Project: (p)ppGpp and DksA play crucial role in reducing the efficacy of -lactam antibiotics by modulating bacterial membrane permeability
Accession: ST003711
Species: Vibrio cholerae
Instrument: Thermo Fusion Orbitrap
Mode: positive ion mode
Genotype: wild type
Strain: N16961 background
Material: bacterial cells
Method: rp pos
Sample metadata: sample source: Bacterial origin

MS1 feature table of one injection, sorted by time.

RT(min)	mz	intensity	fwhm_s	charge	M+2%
9.19	237.182	1.3e4	146	-	-
9.19	215.066	7.9e3	23	-	-
9.22	187.133	3.6e4	26	-	-
9.22	233.117	2.9e4	7	-	-
9.22	215.104	2.4e4	16	-	-
9.22	303.120	2.2e4	14	-	-
9.22	265.144	1.5e4	14	-	-
9.22	231.136	1.3e4	14	-	-
9.22	307.152	1.2e4	19	-	-
9.22	142.949	1.2e4	109	-	-
9.25	425.157	4.1e4	14	-	-
9.25	305.136	3.6e4	12	-	-
9.25	342.316	3.6e4	40	-	-
9.25	283.118	3.1e4	5	-	-
9.25	299.124	3.1e4	18	-	-
9.25	183.138	2.9e4	46	-	-
9.25	151.148	2.1e4	18	-	-
9.25	185.081	1.7e4	18	-	-
9.25	174.128	1.6e4	63	-	-
9.25	149.133	1.5e4	86	-	-
9.25	70.981	1.4e4	95	-	-
9.28	121.101	4.3e4	9	-	-
9.28	137.096	2.6e4	62	-	-
9.28	241.180	2.4e4	12	-	-
9.28	201.149	2.3e4	70	-	-
9.28	161.096	1.9e4	19	-	-
9.28	273.242	1.9e4	440	-	-
9.28	117.102	1.3e4	240	-	-
9.28	281.248	1.2e4	46	-	-
9.31	207.138	2.3e4	23	-	-
9.31	107.967	1.6e4	114	-	-
9.31	277.265	1.5e4	97	-	-
9.31	357.147	1.5e4	21	-	-
9.31	81.017	1.3e4	88	-	-
9.34	245.115	4.5e4	5	-	-
9.34	263.164	2.7e4	46	-	-
9.34	165.091	1.5e4	25	-	-
9.34	413.267	1.4e4	12	-	-
9.34	317.542	1.4e4	11	-	-
9.34	147.014	1.1e4	19	-	-
9.37	205.122	4.6e4	9	-	-
9.37	467.744	1.7e4	18	-	-
9.40	259.191	1.4e4	9	-	-
9.43	183.101	1.5e4	23	-	-
9.46	467.159	2.1e4	12	-	-
9.49	186.222	3.2e4	9	-	-
9.55	165.127	4.4e4	28	-	-
9.55	263.056	3.1e4	16	-	-
9.55	253.180	1.9e4	19	-	-
9.58	312.217	3.6e4	5	-	-
9.58	219.138	3.1e4	26	-	-
9.58	325.271	3.0e4	11	-	-
9.58	245.151	1.8e4	11	-	-
9.58	207.159	1.6e4	62	-	-
9.58	185.080	1.5e4	7	-	-
9.58	133.959	1.4e4	139	-	-
9.58	339.156	1.4e4	18	-	-
9.58	165.090	1.4e4	18	-	-
9.60	293.136	4.1e4	9	-	-
9.60	167.143	3.6e4	49	-	-
9.60	407.302	3.5e4	14	-	-
9.60	229.120	3.4e4	9	-	-
9.60	327.157	2.2e4	12	-	-
9.60	118.086	1.5e4	25	-	-
9.60	86.060	1.4e4	12	-	-
9.63	287.125	4.5e4	9	-	-
9.63	227.164	3.8e4	7	-	-
9.63	141.091	3.8e4	12	-	-
9.63	259.130	3.2e4	7	-	-
9.63	147.120	2.9e4	47	-	-
9.63	279.099	2.9e4	9	-	-
9.63	259.190	1.8e4	16	-	-
9.63	195.100	1.2e4	12	-	-
9.63	97.065	1.2e4	25	-	-
9.66	172.170	4.0e4	9	-	-
9.66	239.125	3.4e4	16	-	-
9.66	265.180	2.6e4	12	-	-
9.66	379.282	2.2e4	16	-	-
9.66	303.289	2.2e4	12	-	-
9.66	305.175	1.9e4	39	-	-
9.66	317.542	1.3e4	19	-	-
9.66	177.007	1.3e4	12	-	-
9.66	75.044	1.2e4	12	-	-
9.69	455.417	3.7e4	21	3	-
9.69	285.144	3.4e4	9	-	-
9.69	221.117	3.3e4	9	-	-
9.69	251.161	3.0e4	16	-	-
9.69	478.368	2.9e4	30	-	-
9.69	283.189	2.5e4	11	-	-
9.69	369.167	2.5e4	12	-	-
9.69	285.110	2.1e4	9	-	-
9.69	243.196	1.8e4	55	-	-
9.69	284.267	1.5e4	35	-	-
9.69	231.137	1.4e4	25	-	-
9.69	163.075	1.4e4	12	-	-
9.69	185.081	1.4e4	14	-	-
9.69	216.129	1.4e4	23	-	-
9.69	282.279	1.3e4	21	-	-
9.69	171.101	1.3e4	30	-	-
9.69	131.118	1.1e4	12	-	-
9.72	207.138	4.1e4	14	-	-
9.72	467.409	2.6e4	42	3	-
9.72	281.115	1.8e4	9	-	-
9.72	151.075	1.7e4	19	-	-
9.72	148.975	1.6e4	16	-	-
9.72	337.201	1.2e4	7	-	-
9.72	218.028	1.0e4	16	-	-
9.75	255.136	4.8e4	7	-	-
9.75	284.228	4.2e4	108	-	-
9.75	253.180	3.8e4	14	-	-
9.75	244.191	3.1e4	11	-	-
9.75	177.055	2.8e4	14	-	-
9.75	197.115	2.6e4	271	-	-
9.75	257.136	2.1e4	120	-	-
9.75	82.945	1.5e4	39	-	-
9.75	118.069	1.3e4	37	-	-
9.78	237.146	4.5e4	12	-	-
9.78	335.185	1.5e4	19	-	-
9.78	283.130	1.1e4	12	-	-
9.81	187.112	4.7e4	14	-	-
9.81	237.185	3.4e4	11	-	-
9.81	287.163	1.9e4	44	-	-
9.81	133.101	1.6e4	18	-	-
9.81	214.090	1.2e4	34	-	-
9.81	273.146	1.0e4	16	-	-
9.84	347.183	4.0e4	11	-	-
9.84	173.096	2.5e4	23	-	-
9.84	317.325	2.4e4	7	-	-
9.84	223.169	2.4e4	41	-	-
9.84	183.174	2.1e4	90	-	-
9.84	197.018	1.9e4	37	-	-
9.84	90.055	1.6e4	71	-	-
9.84	137.096	1.5e4	34	-	-
9.84	448.117	1.5e4	44	-	-
9.84	120.980	1.4e4	28	-	-
9.84	192.131	1.4e4	41	-	-
9.84	187.133	1.4e4	16	-	-
9.84	333.205	1.3e4	28	-	-
9.84	173.985	1.3e4	32	-	-
9.84	245.078	1.2e4	28	-	-
9.87	275.162	3.2e4	14	-	-
9.87	231.159	3.2e4	19	-	-
9.87	165.091	2.7e4	7	-	-
9.87	289.180	2.6e4	32	-	-
9.87	231.137	2.5e4	16	-	-
9.87	225.185	2.5e4	49	-	-
9.87	329.173	2.3e4	35	-	-
9.87	359.222	1.9e4	16	-	-
9.87	209.190	1.7e4	20	-	-
9.87	593.442	1.7e4	18	-	-
9.87	233.077	1.5e4	28	-	-
9.87	207.063	1.5e4	46	-	-
9.87	256.235	1.4e4	19	-	-
9.87	319.190	1.4e4	30	-	-
9.87	112.120	1.4e4	25	-	-
9.87	132.066	1.2e4	12	-	-
9.90	337.075	3.0e4	20	-	-
9.90	353.172	2.4e4	18	-	-
9.90	305.211	2.3e4	62	-	-
9.90	359.183	2.1e4	18	-	-
9.90	283.188	2.0e4	9	-	-
9.90	256.079	1.9e4	37	-	-
9.90	185.081	1.7e4	69	-	-
9.90	70.981	1.3e4	28	-	-
9.93	293.208	4.3e4	7	-	-
9.93	195.102	3.9e4	14	-	-
9.93	154.956	3.1e4	169	-	-
9.93	140.032	2.7e4	60	-	-
9.93	302.172	1.7e4	12	-	-
9.93	341.173	1.6e4	34	-	-
9.93	173.078	1.6e4	46	-	-
9.93	415.106	1.4e4	19	-	-
9.93	235.154	1.4e4	23	-	-
9.93	90.977	1.4e4	27	-	-
9.93	183.101	1.4e4	9	-	-
9.93	357.204	1.3e4	9	-	-
9.96	80.948	4.8e4	42	-	-
9.96	175.148	2.9e4	16	-	-
9.96	284.186	2.8e4	18	-	-
9.96	401.410	2.4e4	7	-	-
9.96	262.201	2.0e4	9	-	-
9.96	107.967	1.9e4	35	-	-
9.96	206.102	1.6e4	65	-	-
9.96	143.959	1.2e4	30	-	-
9.99	307.191	4.2e4	41	-	-
9.99	331.189	3.3e4	12	-	-
9.99	267.195	3.0e4	11	-	-
9.99	225.148	2.7e4	23	-	-
9.99	122.930	1.5e4	39	-	-
9.99	288.225	1.5e4	30	-	-
9.99	320.316	1.5e4	16	-	-
9.99	203.086	1.3e4	21	-	-
9.99	100.112	1.3e4	44	-	-
9.99	596.422	1.3e4	9	-	-
9.99	241.180	1.3e4	18	-	-
10.01	376.306	4.2e4	7	-	-
10.01	312.197	3.5e4	39	-	-
10.01	273.206	3.3e4	12	-	-
10.01	574.409	2.5e4	16	-	-
10.01	259.168	2.2e4	25	-	-
